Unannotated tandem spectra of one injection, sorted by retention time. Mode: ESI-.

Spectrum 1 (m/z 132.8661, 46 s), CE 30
- VERY STRONG (> 50 %): 132.866
- WEAK (≤ 5 %): 115.918; 91.100; 74.884; 61.899

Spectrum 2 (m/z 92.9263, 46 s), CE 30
- VERY STRONG (> 50 %): 92.926
- MEDIUM (5–20 %): 60.622; 53.721

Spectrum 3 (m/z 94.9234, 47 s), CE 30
- VERY STRONG (> 50 %): 94.923
- STRONG (20–50 %): 76.968
- MEDIUM (5–20 %): 66.016

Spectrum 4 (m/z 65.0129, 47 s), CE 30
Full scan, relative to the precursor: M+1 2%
- VERY STRONG (> 50 %): 65.013
- WEAK (≤ 5 %): 64.005

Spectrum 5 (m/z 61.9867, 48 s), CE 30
- VERY STRONG (> 50 %): 61.987

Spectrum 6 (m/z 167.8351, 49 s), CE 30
- VERY STRONG (> 50 %): 132.866
- STRONG (20–50 %): 167.835

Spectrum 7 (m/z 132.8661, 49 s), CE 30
- VERY STRONG (> 50 %): 132.866
- WEAK (≤ 5 %): 71.013; 59.347; 89.810

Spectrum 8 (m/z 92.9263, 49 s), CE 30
- VERY STRONG (> 50 %): 92.926
- MEDIUM (5–20 %): 63.880; 64.201

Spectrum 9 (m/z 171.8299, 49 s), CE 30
- VERY STRONG (> 50 %): 136.861; 134.864
- STRONG (20–50 %): 171.830
- WEAK (≤ 5 %): 99.924; 144.859

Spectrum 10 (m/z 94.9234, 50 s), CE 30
- VERY STRONG (> 50 %): 94.924; 76.969

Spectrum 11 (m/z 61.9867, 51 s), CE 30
- VERY STRONG (> 50 %): 61.987

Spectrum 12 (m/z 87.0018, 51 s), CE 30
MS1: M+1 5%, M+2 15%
- VERY STRONG (> 50 %): 87.002

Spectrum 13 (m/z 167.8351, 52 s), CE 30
- VERY STRONG (> 50 %): 132.866
- STRONG (20–50 %): 167.835

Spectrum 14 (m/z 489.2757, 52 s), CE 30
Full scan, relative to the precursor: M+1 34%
- VERY STRONG (> 50 %): 283.109
- WEAK (≤ 5 %): 489.277

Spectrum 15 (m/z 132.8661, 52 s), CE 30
- VERY STRONG (> 50 %): 132.866
- WEAK (≤ 5 %): 124.996; 77.543; 119.122; 69.754

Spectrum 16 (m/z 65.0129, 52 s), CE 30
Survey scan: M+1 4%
- VERY STRONG (> 50 %): 65.013
- WEAK (≤ 5 %): 64.005

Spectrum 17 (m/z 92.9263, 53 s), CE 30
- VERY STRONG (> 50 %): 92.926
- MEDIUM (5–20 %): 65.013

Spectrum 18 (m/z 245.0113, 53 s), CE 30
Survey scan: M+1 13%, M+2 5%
- VERY STRONG (> 50 %): 165.054
- MEDIUM (5–20 %): 245.011

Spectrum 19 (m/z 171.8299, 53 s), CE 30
- VERY STRONG (> 50 %): 136.861; 134.864
- STRONG (20–50 %): 171.830
- WEAK (≤ 5 %): 100.933

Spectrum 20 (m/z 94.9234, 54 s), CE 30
- VERY STRONG (> 50 %): 94.923
- STRONG (20–50 %): 76.968
- MEDIUM (5–20 %): 52.916

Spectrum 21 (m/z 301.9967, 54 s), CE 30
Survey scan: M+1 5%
- VERY STRONG (> 50 %): 301.997; 231.994
- STRONG (20–50 %): 112.000; 222.047
- WEAK (≤ 5 %): 206.999; 267.938

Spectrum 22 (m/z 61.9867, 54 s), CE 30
- VERY STRONG (> 50 %): 61.987

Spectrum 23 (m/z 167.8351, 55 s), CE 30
- VERY STRONG (> 50 %): 132.866
- MEDIUM (5–20 %): 167.835

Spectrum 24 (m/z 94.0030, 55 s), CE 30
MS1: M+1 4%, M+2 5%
- VERY STRONG (> 50 %): 94.003; 64.005
- MEDIUM (5–20 %): 51.041; 53.081

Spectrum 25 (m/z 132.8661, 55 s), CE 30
- VERY STRONG (> 50 %): 132.866
- WEAK (≤ 5 %): 115.002; 68.150; 92.375; 67.393; 64.016

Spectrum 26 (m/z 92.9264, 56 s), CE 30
- VERY STRONG (> 50 %): 92.926
- MEDIUM (5–20 %): 80.032; 54.735

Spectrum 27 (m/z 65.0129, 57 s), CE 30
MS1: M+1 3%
- VERY STRONG (> 50 %): 65.013
- WEAK (≤ 5 %): 64.005

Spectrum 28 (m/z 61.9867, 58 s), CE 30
- VERY STRONG (> 50 %): 61.987

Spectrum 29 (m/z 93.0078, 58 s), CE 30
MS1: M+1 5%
- VERY STRONG (> 50 %): 93.008
- STRONG (20–50 %): 65.013
- MEDIUM (5–20 %): 65.997
- WEAK (≤ 5 %): 60.949

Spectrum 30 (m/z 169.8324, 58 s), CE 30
- VERY STRONG (> 50 %): 134.864
- STRONG (20–50 %): 132.866; 169.832

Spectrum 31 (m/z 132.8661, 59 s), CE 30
- VERY STRONG (> 50 %): 132.866
- WEAK (≤ 5 %): 59.699; 131.198

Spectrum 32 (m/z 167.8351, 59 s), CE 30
- VERY STRONG (> 50 %): 132.866
- MEDIUM (5–20 %): 167.835

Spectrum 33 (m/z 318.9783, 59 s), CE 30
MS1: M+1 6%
- VERY STRONG (> 50 %): 168.988; 318.977
- STRONG (20–50 %): 118.991
- MEDIUM (5–20 %): 199.252; 199.234; 132.893

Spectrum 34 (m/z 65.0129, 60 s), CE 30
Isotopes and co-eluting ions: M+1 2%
- VERY STRONG (> 50 %): 65.013
- WEAK (≤ 5 %): 64.005

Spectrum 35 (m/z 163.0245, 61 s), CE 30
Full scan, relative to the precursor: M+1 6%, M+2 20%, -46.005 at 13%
- VERY STRONG (> 50 %): 65.013
- MEDIUM (5–20 %): 118.923
- WEAK (≤ 5 %): 142.924; 116.927; 104.863

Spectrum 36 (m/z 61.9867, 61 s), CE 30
- VERY STRONG (> 50 %): 61.987

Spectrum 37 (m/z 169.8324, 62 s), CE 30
- VERY STRONG (> 50 %): 134.864
- STRONG (20–50 %): 132.866; 169.832

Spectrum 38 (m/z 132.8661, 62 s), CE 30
- VERY STRONG (> 50 %): 132.866
- WEAK (≤ 5 %): 70.926; 84.468

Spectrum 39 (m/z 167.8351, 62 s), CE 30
- VERY STRONG (> 50 %): 132.866
- STRONG (20–50 %): 167.835

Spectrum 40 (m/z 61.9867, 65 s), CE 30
- VERY STRONG (> 50 %): 61.987

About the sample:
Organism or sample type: Homo sapiens
Instrument: Thermo Q Exactive Plus Orbitrap
Study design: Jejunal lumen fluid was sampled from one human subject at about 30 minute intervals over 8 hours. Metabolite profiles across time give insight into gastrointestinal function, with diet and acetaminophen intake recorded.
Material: jejunum lumen supernatant
Method: HILIC, negative mode
Time: time point 9
Run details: factor: Time point 9
Study: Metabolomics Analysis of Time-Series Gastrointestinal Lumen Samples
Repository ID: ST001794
